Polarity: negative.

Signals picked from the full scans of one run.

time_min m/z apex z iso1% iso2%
0.95 179.056 2.6e2 - - -
0.95 584.197 2.5e2 - - -
0.95 376.041 2.4e2 - - -
0.95 981.208 1.2e2 1 63 -
0.95 622.151 8.1e1 - - -
0.95 113.032 8.0e1 - - -
0.95 1079.197 6.9e1 - - -
0.95 649.194 6.5e1 - - -
0.95 763.198 6.4e1 - - -
0.95 1508.377 4.9e1 - - -
0.96 601.135 1.7e3 1 27 -
0.96 503.164 6.6e2 - - -
0.96 175.025 4.6e2 1 9 -
0.96 1004.223 2.1e2 - - -
0.96 541.140 1.8e2 - - -
0.96 540.052 1.8e2 - - -
0.96 557.954 9.5e1 - - -
0.96 323.039 6.9e1 - - -
0.96 117.020 5.7e1 - - -
0.96 540.063 2.3e2 - - -
0.96 115.003 1.9e2 - - -
0.96 737.073 1.2e2 - - -
0.97 955.092 1.6e2 - - -
0.98 133.014 2.5e2 - - -
0.98 577.983 9.1e1 - - -
0.98 477.038 7.4e1 - - -
1.00 603.007 8.7e1 - - -
1.00 710.937 6.5e1 - - -
1.01 700.970 5.0e1 - - -
1.01 612.961 8.9e1 - - -
1.03 491.993 5.4e1 - - -
1.04 566.058 1.1e2 - - -
1.08 142.999 7.3e1 - - -
1.17 503.165 3.2e2 1 22 9
1.21 344.034 7.3e1 - - -
1.23 272.089 5.7e1 - - -
1.31 422.024 1.4e3 - - -
1.31 423.034 2.4e2 - - -
1.31 819.022 1.3e2 - - -
1.31 493.961 6.1e1 - - -
1.32 424.030 2.1e2 - - -
1.32 297.125 7.2e1 - - -
1.32 493.949 5.8e1 - - -
1.35 337.079 1.1e2 - - -
1.36 891.173 6.5e1 - - -
1.38 755.019 1.9e3 1 26 29
1.38 741.025 1.7e2 - - -
1.38 1152.023 8.4e1 1 45 55
1.38 439.985 6.4e1 - - -
1.38 740.045 5.2e1 - - -
1.39 1129.015 1.2e2 - - -
1.40 1129.024 1.1e2 - - -
1.40 759.011 9.2e1 - - -
1.40 1114.057 5.9e1 - - -
1.40 358.598 3.8e2 - - -
1.40 362.036 8.4e1 - - -
1.40 742.034 5.3e1 - - -
1.41 637.111 1.0e2 - - -
1.41 438.991 6.0e1 - - -
1.44 718.048 2.0e2 1 72 -
1.45 1690.276 6.4e1 - - -
1.45 1024.152 1.4e3 1 39 35
1.45 1421.157 1.2e2 1 58 54
1.45 815.993 8.0e1 - - -
1.45 1690.300 7.6e1 - - -
1.45 457.968 7.0e1 - - -
1.45 493.955 5.0e1 - - -
1.46 665.108 1.7e2 - - -
1.46 667.104 5.6e1 1 27 -
1.46 740.054 4.9e1 - - -
1.47 357.992 3.6e3 - - -
1.47 703.070 1.4e2 1 34 -
1.47 1077.064 7.6e1 - - -
1.47 666.096 7.4e1 - - -
1.48 665.117 1.5e2 - - -
1.48 272.092 1.0e2 - - -
1.49 306.079 2.8e2 1 16 7
1.49 254.080 6.2e1 - - -
1.49 1692.282 5.1e1 1 52 -
1.50 456.957 1.1e2 - - -
1.50 210.091 5.1e1 - - -
1.51 839.122 7.7e1 - - -
1.53 1021.146 2.1e2 1 47 -
1.54 540.054 2.2e2 1 21 -
1.54 1198.174 6.4e1 - - -
1.57 428.959 5.1e1 - - -
1.58 290.987 6.2e1 - - -
1.59 867.946 6.2e1 - - -
1.59 508.912 4.9e1 1 34 -
1.60 248.849 8.9e1 - - -
1.62 607.912 7.2e1 - - -
1.62 690.019 2.1e2 - - -
1.63 1152.009 5.0e1 - - -
1.64 756.023 4.1e2 - - -
1.64 741.029 3.0e2 1 26 28
1.64 692.021 5.0e1 - - -
1.65 1116.062 5.6e1 1 36 -
1.66 771.977 2.3e2 - - -
1.66 195.035 8.8e1 - - -
1.66 767.981 7.2e1 - - -
1.66 691.023 6.7e1 - - -
1.67 1130.025 7.3e2 - - -
1.67 361.045 2.2e2 - - -
1.67 290.986 1.0e2 - - -
1.67 195.977 6.8e1 - - -
1.67 278.073 5.6e1 - - -
1.67 359.022 2.2e3 - - -
1.67 360.017 2.1e3 - - -
1.67 358.473 1.1e3 - - -
1.67 1129.019 4.0e2 - - -
1.67 770.981 2.4e2 - - -
1.67 358.319 2.3e2 - - -
1.67 274.992 2.3e2 1 10 -
1.67 116.018 2.1e2 - - -
1.67 637.109 1.5e2 1 28 -
1.67 1114.058 1.1e2 - - -
1.67 241.004 1.0e2 - - -
1.67 867.949 8.4e1 - - -
1.67 227.025 7.0e1 - - -
1.67 834.981 6.8e1 1 31 45
1.67 1128.024 5.1e1 - - -
1.67 179.998 5.0e1 - - -
1.68 437.989 7.5e2 1 14 18
1.68 717.064 7.0e2 1 29 25
1.68 259.014 3.5e2 1 10 10
1.68 1100.066 9.4e1 - - -
1.68 762.114 6.6e1 - - -
1.68 517.950 5.8e1 - - -
1.68 849.928 5.3e1 - - -
1.69 358.601 1.1e3 - - -
1.69 1131.025 3.8e2 1 98 49
1.69 739.047 2.5e2 1 28 -
1.69 161.987 2.5e2 1 8 -
1.69 797.023 1.6e2 1 28 26
1.70 769.976 8.4e2 - - -
1.70 772.983 1.2e2 - - -
1.70 362.034 1.1e2 - - -
1.70 868.945 7.6e1 - - -
1.70 849.944 5.5e1 - - -
1.71 527.960 5.5e1 - - -
1.72 248.850 9.0e1 - - -
1.74 526.952 1.4e2 - - -
1.78 456.949 7.4e1 - - -
1.87 763.218 1.4e2 1 31 -
1.89 427.147 1.4e2 - - -
1.89 611.144 1.4e3 1 29 14
1.89 665.064 1.2e2 - - -
1.89 664.062 1.2e2 - - -
1.89 709.113 6.3e1 - - -
1.89 306.079 5.5e1 - - -
1.89 180.069 5.3e1 - - -
1.91 513.149 2.0e2 - - -
1.91 1339.435 8.0e1 - - -
1.91 137.010 5.2e1 - - -
1.97 515.165 1.2e2 1 20 -
1.97 763.226 7.9e1 1 51 13
1.98 645.191 1.4e2 1 33 -
1.98 763.216 1.2e2 1 33 8
2.01 647.206 1.2e2 - - -
2.05 685.194 1.1e2 - - -
2.06 685.181 1.1e2 1 30 -
2.10 645.193 1.4e2 - - -
2.12 1323.421 7.4e1 1 56 27
2.12 559.193 7.0e1 - - -
2.22 303.076 1.3e2 - - -
2.25 580.150 5.4e2 1 26 -
2.26 362.034 1.5e2 - - -
2.26 363.045 9.1e1 1 18 -
2.30 372.028 2.5e3 - - -
2.30 374.044 5.6e2 - - -
2.30 783.051 6.8e1 - - -
2.30 470.965 6.5e1 - - -
2.31 909.166 8.5e1 - - -
2.32 536.116 4.3e2 1 24 -
2.33 147.067 1.3e2 - - -
2.38 418.089 1.1e2 - - -
2.39 464.075 3.2e2 1 23 -
2.39 481.063 1.9e2 - - -
2.41 224.055 3.5e2 - - -
2.41 163.040 8.6e1 - - -
2.42 367.077 6.1e1 - - -
2.43 208.063 1.6e2 - - -
2.46 303.073 3.5e2 1 15 -
2.46 401.990 9.3e1 - - -
2.54 309.070 1.4e2 - - -
2.54 432.001 7.8e1 - - -
2.56 164.074 8.1e1 - - -
2.58 423.027 6.2e1 - - -
2.59 408.031 7.8e2 1 16 -
2.59 407.037 7.3e2 - - -
2.59 422.027 4.1e2 1 19 18
2.59 479.046 1.4e2 - - -
2.59 463.051 1.3e2 - - -
2.59 504.952 9.8e1 - - -
2.59 477.027 8.8e1 - - -
2.59 358.033 6.7e1 - - -
2.62 431.126 9.4e1 - - -
2.66 382.104 1.2e2 - - -
2.66 315.075 1.8e2 - - -
2.68 374.059 8.0e2 1 15 14
